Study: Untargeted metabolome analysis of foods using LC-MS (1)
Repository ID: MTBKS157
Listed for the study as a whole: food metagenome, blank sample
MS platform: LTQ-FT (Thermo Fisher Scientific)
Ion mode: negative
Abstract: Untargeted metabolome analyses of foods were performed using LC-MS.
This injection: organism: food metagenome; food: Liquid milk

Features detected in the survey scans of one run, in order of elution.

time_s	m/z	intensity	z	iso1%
2563	1069.530	5.1e3	1	44
2563	613.791	4.8e3	-	-
2563	789.154	3.8e3	-	-
2563	552.414	3.0e3	-	-
2563	1070.974	3.0e3	2	106
2563	1310.124	1.9e3	-	-
2566	424.957	2.9e3	-	-
2566	502.216	2.2e3	-	-
2569	1131.078	7.0e3	2	114
2569	690.513	4.8e3	-	-
2569	394.596	2.2e3	-	-
2569	839.362	1.8e3	-	-
2572	944.500	2.3e4	2	98
2572	702.371	6.3e3	1	32
2572	1498.391	4.6e3	3	271
2572	1167.511	3.4e3	2	146
2572	1415.230	2.1e3	-	-
2575	941.153	1.2e4	3	131
2575	613.777	4.5e3	-	-
2575	690.495	4.2e3	-	-
2575	789.133	3.2e3	-	-
2575	1179.512	3.0e3	2	103
2578	1412.149	2.8e3	2	214
2580	444.196	3.1e3	-	-
2580	1444.218	2.1e3	-	-
2580	1430.209	1.9e3	2	171
2583	1056.544	2.8e3	1	68
2583	1148.957	2.4e3	2	97
2583	424.943	1.8e3	-	-
2586	1268.635	5.0e3	1	80
2586	941.475	4.8e3	1	53
2586	1198.621	2.3e3	1	60
2589	633.820	1.9e3	-	-
2589	939.425	1.9e3	-	-
2593	588.332	8.6e3	1	29
2593	1315.576	6.4e3	2	116
2593	1293.583	5.5e3	2	121
2593	988.528	4.9e3	1	54
2596	781.883	2.7e3	-	-
2599	1366.097	2.4e3	2	182
2599	1328.299	1.9e3	3	127
2603	372.127	3.0e3	-	-
2606	192.065	8.2e3	1	14
2606	192.066	7.6e3	1	15
2606	1341.355	4.9e3	3	288
2606	1344.103	3.9e3	2	132
2606	534.176	2.8e3	1	24
2606	424.956	2.7e3	-	-
2606	394.602	2.6e3	-	-
2606	460.365	2.0e3	-	-
2606	681.761	1.8e3	-	-
2609	1390.709	3.1e3	1	47
2609	1035.131	2.9e3	1	63
2609	1326.021	2.9e3	3	194
2609	1391.044	2.7e3	1	48
2609	843.871	2.6e3	2	121
2609	1391.377	2.6e3	-	-
2609	1035.466	2.5e3	3	103
2612	489.212	7.1e3	1	28
2612	1016.039	3.1e3	-	-
2612	1223.633	2.8e3	-	-
2616	996.954	2.0e4	2	101
2616	1148.994	5.1e3	2	155
2619	1175.095	3.1e3	2	134
2619	690.561	3.0e3	-	-
2619	613.834	2.9e3	-	-
2619	924.467	2.8e3	1	47
2619	1343.769	2.3e3	-	-
2619	552.452	2.0e3	-	-
2622	951.432	5.6e3	2	85
2625	1286.954	4.5e3	3	245
2625	613.810	3.1e3	-	-
2625	394.600	2.2e3	-	-
2625	552.433	2.2e3	-	-
2627	618.252	9.1e3	1	34
2627	1023.453	7.0e3	2	125
2627	613.822	4.5e3	-	-
2627	789.193	3.2e3	-	-
2627	1036.960	2.9e3	2	97
2627	552.442	2.8e3	-	-
2627	1304.662	2.5e3	2	222
2627	1055.425	2.3e3	2	120
2627	394.606	2.2e3	-	-
2627	424.960	2.2e3	-	-
2627	1125.977	2.2e3	2	71
2627	424.952	2.0e3	-	-
2627	1124.477	1.9e3	2	166
2627	1032.424	1.8e3	2	120
2630	1006.434	3.7e3	-	-
2630	1133.449	2.7e3	2	142
2630	1424.109	2.2e3	2	102
2630	1006.416	1.9e3	-	-
2632	1061.474	8.4e3	2	124
2632	1399.651	5.2e3	2	144
2632	613.798	4.1e3	-	-
2632	819.408	3.8e3	2	64
2632	424.944	2.1e3	-	-
2632	394.591	2.0e3	-	-
2632	1206.197	2.0e3	3	117
2632	1439.634	1.9e3	2	147
